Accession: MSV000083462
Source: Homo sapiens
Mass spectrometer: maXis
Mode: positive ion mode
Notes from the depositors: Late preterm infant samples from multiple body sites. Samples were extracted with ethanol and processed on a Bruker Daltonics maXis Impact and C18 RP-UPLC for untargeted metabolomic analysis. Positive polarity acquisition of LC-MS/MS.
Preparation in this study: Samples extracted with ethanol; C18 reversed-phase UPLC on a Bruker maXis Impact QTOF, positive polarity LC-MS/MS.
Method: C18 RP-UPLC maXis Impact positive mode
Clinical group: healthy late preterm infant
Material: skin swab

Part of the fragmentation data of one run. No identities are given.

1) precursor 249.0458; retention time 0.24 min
101.009(394),
113.009(221),
119.019(740),
129.002(522),
131.019(513),
137.027(193),
143.020(345),
144.023(122),
145.035(138),
147.014(1000),
148.017(155),
149.030(413),
155.020(350),
161.030(343),
165.024(117),
171.014(164),
173.029(539),
185.030(144)

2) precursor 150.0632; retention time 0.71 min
77.040(103),
95.049(206),
105.008(46),
105.035(1000),
106.037(121)

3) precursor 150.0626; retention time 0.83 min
77.039(213),
95.049(390),
105.004(50),
105.036(1000),
106.037(92)

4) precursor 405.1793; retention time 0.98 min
125.096(33),
143.107(44),
149.060(57),
181.051(102),
199.063(390),
200.066(30),
217.075(1000),
218.078(84),
219.079(30),
227.056(92),
235.086(311),
236.086(32),
245.069(688),
246.068(74),
263.081(310),
264.089(47),
341.163(61)

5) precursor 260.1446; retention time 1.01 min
118.052(173),
125.097(195),
127.052(224),
144.062(250),
144.994(286),
160.991(173),
163.006(208),
171.087(1000),
180.089(541),
199.062(248),
217.073(747)

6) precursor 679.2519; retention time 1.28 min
337.104(521),
338.108(135),
365.135(1000),
366.141(197),
367.143(45)

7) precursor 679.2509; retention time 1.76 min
337.104(542),
338.109(105),
365.136(1000),
366.138(275),
367.138(26),
622.032(21)

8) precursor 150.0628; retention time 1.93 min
77.040(184),
95.049(347),
105.035(1000),
106.038(83),
108.022(46)

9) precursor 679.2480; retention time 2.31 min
337.104(699),
338.105(129),
365.135(1000),
366.140(315),
367.138(46)

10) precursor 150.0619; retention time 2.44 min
77.040(158),
95.028(46),
95.049(295),
105.035(1000),
106.036(86)

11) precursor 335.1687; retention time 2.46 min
105.033(411),
106.037(150),
137.058(143),
149.059(1000),
150.063(541),
167.070(193),
215.024(229),
285.065(107),
303.143(792)

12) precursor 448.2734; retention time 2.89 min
87.045(130),
105.073(97),
133.063(129),
145.101(124),
159.115(132),
175.076(122),
187.112(194),
189.091(107),
193.086(388),
194.089(95),
199.112(118),
211.111(135),
217.121(151),
229.122(189),
247.130(239),
265.143(1000),
266.146(320),
435.223(255)

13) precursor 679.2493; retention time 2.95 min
337.104(562),
338.108(163),
365.134(1000),
366.135(266),
367.128(22)

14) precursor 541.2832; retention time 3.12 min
151.038(59),
152.036(17),
181.050(49),
215.058(18),
249.116(83),
267.154(43),
283.154(18),
295.157(17),
299.143(18),
329.085(17),
337.107(75),
497.224(78),
523.272(298),
524.274(78),
525.276(18),
539.196(20),
539.267(41),
541.283(1000)

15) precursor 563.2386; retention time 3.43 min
227.059(33),
245.069(120),
247.094(50),
263.080(236),
264.084(26),
267.156(54),
285.133(22),
301.096(325),
302.100(60),
319.107(1000),
320.111(126),
321.113(26),
337.108(50),
563.239(103)

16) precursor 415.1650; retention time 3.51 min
167.071(38),
171.032(32),
173.059(41),
189.043(41),
205.086(60),
209.049(45),
217.086(47),
227.059(317),
228.063(32),
245.070(889),
246.074(105),
247.071(20),
263.080(1000),
264.084(83),
265.077(22),
281.091(92),
415.165(86)

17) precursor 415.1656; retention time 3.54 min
171.035(20),
173.058(37),
181.047(23),
189.045(30),
205.087(22),
207.054(32),
209.048(56),
227.059(303),
228.063(33),
245.069(848),
246.076(79),
263.081(1000),
264.084(71),
281.093(56),
415.167(80)

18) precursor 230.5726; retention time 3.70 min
56.970(25),
77.040(68),
95.050(94),
105.034(1000),
106.039(114),
119.002(26),
149.060(593),
150.064(89),
160.992(118),
163.029(37),
179.002(244),
180.006(30),
181.040(21),
197.013(397),
198.016(51),
215.024(662),
216.026(51)

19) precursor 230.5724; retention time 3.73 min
56.969(22),
77.039(49),
95.050(91),
105.035(1000),
106.038(117),
117.002(26),
119.003(21),
149.060(631),
150.064(87),
160.992(96),
163.027(35),
179.002(197),
180.005(24),
181.040(35),
197.013(418),
198.015(30),
215.024(652),
216.028(50)

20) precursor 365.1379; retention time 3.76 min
105.034(314),
107.049(145),
149.057(142),
149.095(153),
181.040(178),
186.064(238),
195.066(215),
197.014(243),
211.072(142),
215.026(257),
228.074(202),
267.051(126),
285.064(203),
349.199(648),
363.182(185),
365.141(1000)

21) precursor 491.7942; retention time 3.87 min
89.062(550),
102.068(283),
124.083(205),
133.086(1000),
135.116(181),
155.100(190),
166.095(205),
177.114(598),
215.022(176),
221.140(212),
233.078(155),
277.108(152),
281.141(257),
281.173(243),
301.096(358),
301.143(169),
319.104(186),
489.272(267)

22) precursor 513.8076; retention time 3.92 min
89.061(541),
109.105(135),
133.087(1000),
144.078(216),
155.105(155),
166.089(159),
175.094(133),
177.113(536),
233.086(128),
234.081(151),
249.151(185),
305.141(510),
337.103(181),
469.255(147),
511.221(162),
511.263(206)

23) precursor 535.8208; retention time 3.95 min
89.061(430),
102.069(148),
124.082(195),
133.087(1000),
144.078(302),
146.096(103),
166.092(239),
177.114(507),
181.054(89),
188.103(124),
221.135(89),
277.093(80),
323.148(83),
325.128(108),
337.109(110),
347.178(106),
533.301(194),
534.302(139)

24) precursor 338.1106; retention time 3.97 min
215.022(668),
275.057(648),
297.043(536),
336.190(925),
338.110(1000)

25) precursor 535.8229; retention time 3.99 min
73.030(148),
80.056(103),
89.062(527),
90.064(106),
102.068(211),
133.088(1000),
149.060(102),
177.116(210),
188.106(156),
221.141(130),
225.085(104),
233.076(147),
261.102(118),
265.103(98),
323.184(103),
325.126(211),
337.105(473),
533.283(204)

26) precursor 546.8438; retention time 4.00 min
89.061(73),
133.086(77),
177.115(46),
233.080(123),
335.184(26),
337.108(1000),
338.110(219)

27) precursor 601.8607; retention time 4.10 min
89.062(944),
102.068(378),
133.085(1000),
144.080(306),
149.063(189),
155.104(210),
166.094(283),
177.115(857),
337.111(562),
365.143(295),
389.160(156),
391.178(177),
407.062(299),
599.376(256)

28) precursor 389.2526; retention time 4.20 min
111.045(21),
155.107(30),
189.115(35),
191.106(31),
217.083(237),
219.090(36),
221.120(22),
227.126(35),
235.094(53),
247.082(44),
249.088(26),
333.168(33),
337.107(29),
373.193(21),
387.234(25),
389.253(1000)

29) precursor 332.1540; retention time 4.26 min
105.035(198),
125.061(30),
149.061(1000),
150.064(98),
209.119(53)

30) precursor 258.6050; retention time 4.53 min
95.051(45),
105.035(1000),
106.038(108),
160.992(72),
163.076(438),
164.080(74),
179.002(121),
197.013(255),
211.029(39),
215.024(387),
216.029(24),
229.041(27),
233.034(31)

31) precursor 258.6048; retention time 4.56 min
105.034(1000),
106.039(110),
160.993(26),
163.077(444),
164.080(60),
179.003(122),
197.013(212),
211.025(21),
215.024(312),
216.028(24),
233.035(24)

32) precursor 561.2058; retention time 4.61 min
160.991(41),
179.003(76),
197.014(181),
215.025(280),
255.056(58),
261.112(112),
262.113(44),
277.079(43),
295.088(451),
296.089(76),
313.099(592),
314.100(65),
321.168(53),
323.083(1000),
324.087(167),
341.093(835),
342.096(133),
515.199(62)

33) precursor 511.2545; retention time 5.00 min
223.139(61),
227.129(55),
247.090(108),
261.114(97),
267.128(57),
285.062(59),
285.103(67),
303.117(82),
323.151(80),
467.262(52),
508.292(65),
509.238(215),
509.277(184),
509.315(141),
511.254(1000)

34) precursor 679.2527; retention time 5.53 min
125.096(32),
335.223(67),
337.107(468),
338.109(137),
339.108(28),
351.179(27),
351.215(36),
353.206(26),
353.238(26),
363.215(45),
365.138(1000),
365.198(51),
366.090(29),
366.140(238),
367.148(45),
385.191(128),
677.315(40),
677.387(59)

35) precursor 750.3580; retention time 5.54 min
95.049(170),
195.117(218),
211.150(152),
253.161(692),
254.165(151),
313.180(516),
351.212(105),
373.201(268),
409.163(243),
409.254(112),
433.217(140),
437.242(96),
455.204(140),
493.246(92),
515.226(162),
575.249(277),
635.268(582),
695.293(1000)

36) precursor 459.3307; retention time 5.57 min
163.076(64),
215.029(38),
249.147(34),
261.110(39),
341.161(38),
443.279(35),
457.259(50),
457.311(111),
459.331(1000)

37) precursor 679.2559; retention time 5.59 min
247.087(29),
335.219(60),
337.106(526),
338.111(98),
339.116(26),
351.216(49),
363.182(54),
363.210(39),
365.137(1000),
366.141(207),
367.140(48),
367.209(40),
369.205(37),
371.213(26),
385.191(91),
488.266(34),
676.382(28),
677.405(67)

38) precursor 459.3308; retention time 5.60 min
109.102(35),
268.192(32),
369.200(33),
457.271(34),
457.319(139),
459.330(1000)

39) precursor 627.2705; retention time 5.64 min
133.087(118),
213.112(100),
227.128(232),
249.063(60),
263.082(102),
301.093(103),
439.168(186),
440.170(69),
453.184(149),
457.176(223),
471.197(66),
542.012(108),
623.029(90),
624.038(1000),
625.038(140),
625.254(60),
625.324(121),
627.275(507)

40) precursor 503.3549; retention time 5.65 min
133.103(45),
153.089(31),
261.109(48),
500.187(30),
501.272(76),
501.342(166),
503.356(1000)

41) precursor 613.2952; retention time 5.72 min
211.097(76),
227.126(186),
263.079(125),
301.112(77),
337.110(87),
365.134(88),
387.172(80),
423.204(219),
424.201(78),
425.188(440),
426.185(92),
437.214(111),
443.202(67),
453.179(161),
457.207(69),
471.190(89),
611.309(1000),
613.291(625)

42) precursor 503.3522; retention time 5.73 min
107.088(30),
109.102(33),
261.110(51),
262.107(29),
317.172(190),
318.181(31),
417.164(31),
501.336(190),
503.356(1000)

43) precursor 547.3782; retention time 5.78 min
109.092(43),
149.095(64),
153.091(39),
189.114(44),
233.081(164),
245.135(42),
261.123(37),
293.214(53),
335.218(109),
337.047(35),
337.107(888),
338.110(156),
545.362(412),
547.374(1000)

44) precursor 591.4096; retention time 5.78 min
125.095(67),
189.114(122),
227.128(254),
245.137(195),
277.176(76),
337.107(296),
369.201(65),
371.218(78),
372.206(51),
381.133(88),
387.244(51),
399.235(77),
401.223(55),
413.343(63),
415.233(72),
589.315(138),
589.393(387),
591.411(1000)

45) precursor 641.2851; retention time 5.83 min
125.098(92),
189.109(93),
213.111(81),
227.129(510),
245.069(102),
263.079(196),
293.209(78),
331.191(91),
335.221(215),
337.108(83),
415.169(89),
453.183(783),
454.182(233),
471.191(509),
472.192(101),
638.394(78),
639.337(298),
641.286(1000)

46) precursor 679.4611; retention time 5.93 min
227.130(31),
335.220(96),
337.105(534),
337.234(29),
338.112(81),
351.171(34),
363.118(30),
363.220(29),
365.137(974),
365.197(69),
365.227(69),
366.141(183),
367.153(46),
367.211(140),
369.197(38),
677.356(37),
677.439(85),
679.461(1000)

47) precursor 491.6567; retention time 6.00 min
105.034(304),
106.037(24),
149.060(534),
150.063(59),
179.002(33),
197.013(61),
215.023(99),
267.054(57),
273.078(26),
285.065(80),
334.097(1000),
335.100(129),
345.065(32),
371.081(127),
372.086(25),
389.092(85),
475.108(300),
476.111(81)

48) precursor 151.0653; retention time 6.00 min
77.040(197),
78.043(28),
95.050(289),
96.054(32),
105.036(1000),
106.039(160),
149.060(188)

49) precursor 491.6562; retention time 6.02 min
105.034(303),
106.038(26),
149.060(513),
150.063(51),
179.001(33),
197.013(58),
215.023(98),
267.054(54),
273.078(28),
285.065(75),
334.097(1000),
335.100(122),
345.066(30),
371.081(114),
372.085(25),
389.091(87),
475.108(276),
476.110(76)

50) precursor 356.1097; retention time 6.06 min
95.050(31),
105.034(350),
119.049(58),
149.060(1000),
150.062(31),
179.003(39),
197.012(77),
209.158(31),
215.022(124),
267.054(43),
285.063(37),
311.079(82)

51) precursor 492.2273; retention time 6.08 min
105.034(276),
149.060(479),
150.064(45),
179.002(30),
197.012(58),
215.023(92),
267.055(51),
273.077(26),
285.065(77),
334.096(1000),
335.100(106),
336.095(29),
345.066(24),
371.081(116),
372.086(24),
389.092(96),
475.108(262),
476.111(62)

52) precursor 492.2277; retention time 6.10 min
105.034(308),
106.037(24),
149.060(537),
150.063(54),
179.002(29),
197.013(71),
215.023(101),
267.055(54),
273.077(25),
285.065(85),
334.097(1000),
335.099(101),
336.094(32),
345.066(37),
371.081(108),
389.091(90),
475.107(277),
476.111(74)

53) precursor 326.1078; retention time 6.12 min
105.034(606),
106.037(101),
149.061(1000),
150.061(62),
199.046(185),
215.027(60),
225.059(132),
307.197(47)

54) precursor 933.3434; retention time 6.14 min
373.225(22),
469.051(81),
470.051(21),
619.226(1000),
620.229(344),
621.227(97),
622.226(24),
637.237(104),
638.239(37),
669.333(36)

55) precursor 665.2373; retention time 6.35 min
337.105(748),
338.109(119),
351.121(1000),
352.124(190),
353.128(31),
371.209(29)

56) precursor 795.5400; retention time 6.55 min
125.096(28),
365.137(42),
366.141(32),
451.236(36),
451.272(34),
456.236(23),
793.464(43),
795.546(1000)

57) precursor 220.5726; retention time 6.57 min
77.038(47),
95.051(100),
105.036(571),
106.034(61),
148.989(78),
150.984(301),
160.991(175),
165.990(51),
168.993(178),
179.000(363),
197.013(713),
215.022(1000)

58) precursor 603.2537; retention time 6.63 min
163.073(31),
261.110(885),
262.112(103),
277.219(44),
337.106(114),
365.136(1000),
366.136(284),
425.341(38),
601.339(57)

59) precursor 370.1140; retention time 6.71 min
95.051(35),
105.034(1000),
106.038(113),
163.075(434),
164.078(56),
181.016(28),
191.015(32),
209.023(34),
212.986(40),
235.003(28),
237.006(26),
253.011(95),
257.013(21),
293.029(25),
311.056(25),
357.044(24),
368.144(21)

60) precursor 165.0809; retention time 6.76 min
77.040(183),
95.050(287),
96.052(23),
105.036(1000),
106.039(149)

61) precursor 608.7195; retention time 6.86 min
89.061(279),
102.069(125),
121.066(282),
124.081(228),
133.087(645),
144.079(185),
165.092(102),
166.090(127),
177.114(294),
221.141(120),
247.209(383),
267.157(98),
291.233(231),
407.207(258),
451.236(295),
495.260(174),
605.430(1000),
606.432(505)

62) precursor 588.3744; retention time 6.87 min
89.061(569),
102.068(282),
121.066(483),
124.082(391),
133.087(1000),
144.078(293),
147.081(194),
149.097(157),
165.091(172),
177.113(480),
242.286(164),
247.207(487),
291.233(281),
363.179(155),
407.208(365),
451.237(313),
495.260(216),
585.403(165)

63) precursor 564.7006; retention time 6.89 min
89.062(240),
102.070(131),
121.068(241),
124.085(103),
133.089(441),
144.080(101),
165.094(93),
177.118(199),
247.212(269),
291.239(148),
407.214(168),
451.240(162),
495.270(116),
543.489(94),
561.411(1000),
561.501(770),
562.415(537),
562.505(561)

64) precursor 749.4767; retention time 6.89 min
89.063(289),
121.067(246),
124.084(167),
133.089(1000),
144.080(293),
155.102(135),
165.095(204),
166.095(274),
177.118(556),
188.108(136),
221.143(134),
247.212(491),
291.240(597),
407.216(228),
451.241(244),
746.459(456),
746.966(446),
747.471(247)

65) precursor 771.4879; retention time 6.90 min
89.063(49),
124.084(26),
133.089(130),
144.081(44),
165.094(21),
166.094(38),
177.117(73),
188.107(25),
221.145(21),
247.211(63),
291.240(69),
407.213(24),
451.243(33),
495.266(21),
768.471(78),
768.977(88),
769.485(45),
771.479(1000)

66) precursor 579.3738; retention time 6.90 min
89.062(358),
102.072(163),
121.068(523),
124.084(293),
133.090(1000),
144.077(264),
146.099(132),
147.083(279),
166.095(253),
177.117(529),
221.142(125),
247.211(437),
291.239(252),
407.213(304),
451.241(348),
495.273(182),
577.347(131),
577.390(132)

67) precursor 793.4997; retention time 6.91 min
89.062(39),
121.068(21),
124.085(19),
133.090(103),
144.080(47),
166.094(48),
177.116(66),
188.107(28),
221.143(22),
247.211(73),
291.239(65),
407.215(30),
451.243(36),
495.269(24),
790.483(81),
790.995(95),
791.501(59),
793.493(1000)

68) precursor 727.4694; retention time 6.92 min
89.063(411),
102.071(148),
121.068(274),
124.084(174),
133.090(1000),
144.081(289),
165.097(172),
166.096(232),
177.117(498),
188.109(146),
247.213(613),
291.241(490),
407.219(195),
451.244(221),
495.270(184),
724.447(579),
724.951(499),
725.460(303)

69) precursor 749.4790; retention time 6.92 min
89.063(39),
121.068(30),
124.084(18),
133.090(119),
144.081(46),
165.096(18),
166.095(30),
177.117(59),
188.109(23),
247.213(78),
291.240(61),
407.217(25),
451.244(35),
495.271(20),
746.460(81),
746.968(70),
747.471(39),
749.469(1000)

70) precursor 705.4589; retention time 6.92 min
133.090(33),
163.080(29),
365.147(1000),
366.150(200),
702.433(26),
702.935(20)

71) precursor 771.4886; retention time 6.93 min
89.063(41),
121.068(21),
133.090(109),
144.081(41),
165.095(17),
166.095(39),
177.117(62),
188.109(22),
221.145(19),
247.213(68),
291.242(64),
407.217(30),
451.244(31),
495.270(20),
768.474(66),
768.979(65),
769.496(48),
771.483(1000)

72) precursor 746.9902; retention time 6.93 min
89.063(392),
102.071(154),
121.068(259),
124.085(174),
133.090(1000),
144.081(274),
155.103(130),
165.096(193),
166.096(298),
177.117(508),
188.109(197),
221.146(181),
247.213(586),
248.218(159),
291.240(557),
407.217(196),
451.246(256),
495.272(167)

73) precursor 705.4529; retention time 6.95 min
89.063(42),
121.068(22),
133.090(95),
144.082(27),
166.096(20),
177.118(43),
188.110(18),
247.213(63),
291.242(42),
365.148(635),
366.151(109),
407.219(26),
451.245(25),
495.273(18),
702.435(75),
702.940(56),
703.443(30),
705.445(1000)

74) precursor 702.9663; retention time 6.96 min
89.063(281),
121.069(164),
124.084(110),
133.091(640),
144.082(157),
147.085(110),
155.105(94),
165.098(126),
166.096(152),
177.118(299),
188.110(97),
247.214(398),
291.241(347),
365.148(1000),
366.153(107),
407.219(150),
451.248(150),
495.272(123)
